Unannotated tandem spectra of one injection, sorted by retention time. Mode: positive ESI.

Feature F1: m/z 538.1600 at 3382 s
281.2030 (8)
282.1534 (4)
283.1786 (13)
505.3058 (37)
521.2461 (100)
521.9270 (5)

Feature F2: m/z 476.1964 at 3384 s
109.1012 (3)
149.0450 (85)
167.0556 (34)
209.0119 (4)
221.0844 (80)
225.0430 (100)
227.0224 (4)
239.0949 (48)
281.0513 (34)
285.0096 (5)
295.1028 (25)
299.0618 (56)
313.1127 (6)
355.0732 (4)
369.1223 (12)

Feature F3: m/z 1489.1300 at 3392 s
460.5282 (10)
628.9312 (8)
702.8575 (17)
704.0273 (15)
785.0750 (12)
786.9049 (65)
787.8801 (80)
788.9419 (100)
790.0331 (25)
800.8649 (9)
885.0244 (45)
885.9802 (27)
886.8232 (17)
910.9164 (57)
911.8737 (38)
970.0054 (24)
1471.6143 (17)
1472.7156 (9)

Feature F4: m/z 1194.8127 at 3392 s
563.5172 (20)
564.4924 (17)
619.5953 (17)
620.5630 (16)
675.6520 (44)
676.6805 (42)
729.5609 (40)
730.5570 (73)
731.6372 (40)
732.6699 (62)
784.9792 (21)
785.6512 (74)
786.5760 (100)
841.4911 (68)
842.5062 (95)
897.6578 (38)
898.6747 (57)
900.9606 (17)

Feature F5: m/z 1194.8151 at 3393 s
563.4186 (14)
619.4762 (28)
675.5685 (46)
727.7606 (3)
728.7145 (11)
729.4914 (64)
731.6165 (57)
784.7452 (25)
785.5468 (97)
786.3462 (6)
787.7032 (17)
840.5276 (17)
841.5544 (100)
843.8219 (13)
897.1270 (26)
897.7699 (35)
899.8864 (13)
953.5898 (21)

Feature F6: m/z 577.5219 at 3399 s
121.1238 (7)
123.1355 (12)
135.1459 (19)
149.1456 (14)
151.1710 (15)
163.1448 (13)
165.1829 (14)
191.2010 (7)
205.2623 (6)
237.2707 (11)
266.2780 (9)
303.3798 (8)
321.3758 (100)
341.4005 (6)
503.6636 (52)
521.6172 (15)
558.7192 (13)
559.7086 (40)

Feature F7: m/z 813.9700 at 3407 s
184.1261 (100)
185.1573 (31)
186.0409 (11)
208.0672 (23)
208.9781 (4)
531.5261 (4)
603.7476 (4)
606.7993 (23)
628.8055 (20)
672.7781 (5)
701.8145 (16)
715.7734 (35)
726.7698 (29)
753.7999 (6)
754.7274 (17)
755.7213 (7)
795.8999 (19)
813.9697 (28)

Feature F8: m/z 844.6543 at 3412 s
184.1109 (15)
658.0068 (9)
658.8668 (12)
659.7845 (54)
660.7380 (4)
785.7556 (7)
786.7987 (100)
826.9734 (7)

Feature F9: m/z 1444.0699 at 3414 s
337.4016 (4)
390.4632 (21)
577.7448 (100)
585.7996 (6)
603.7485 (4)
718.7529 (55)
719.8940 (3)
725.8452 (4)
726.8673 (60)
967.0288 (17)

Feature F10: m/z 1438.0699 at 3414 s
577.7541 (66)
578.7421 (100)
579.7271 (46)
718.7459 (39)
719.8083 (69)
720.8362 (33)

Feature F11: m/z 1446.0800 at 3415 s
337.3982 (12)
338.3529 (7)
389.3816 (5)
390.3916 (36)
391.3710 (21)
577.7028 (74)
578.7006 (100)
579.6863 (51)
586.8071 (5)
718.7218 (45)
719.7260 (60)
720.7393 (29)
726.8484 (44)
727.7588 (65)
728.7958 (56)
967.0632 (4)
968.0686 (15)
969.0822 (22)

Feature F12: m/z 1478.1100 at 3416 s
361.3588 (6)
390.4499 (16)
391.4428 (10)
610.9020 (3)
612.0016 (3)
692.9730 (4)
718.8042 (9)
726.8640 (6)
727.7404 (10)
728.6741 (4)
734.9739 (4)
744.6650 (4)
750.8054 (12)
751.9074 (12)
752.8536 (12)
760.8035 (100)
761.9268 (7)
786.8951 (4)

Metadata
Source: Homo sapiens
Acquired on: LTQ Orbitrap Velos
Method: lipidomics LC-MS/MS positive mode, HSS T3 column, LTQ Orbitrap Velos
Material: primary human airway epithelial cells
Treatment: icMERS-CoV infection
Time: 12 h
Title: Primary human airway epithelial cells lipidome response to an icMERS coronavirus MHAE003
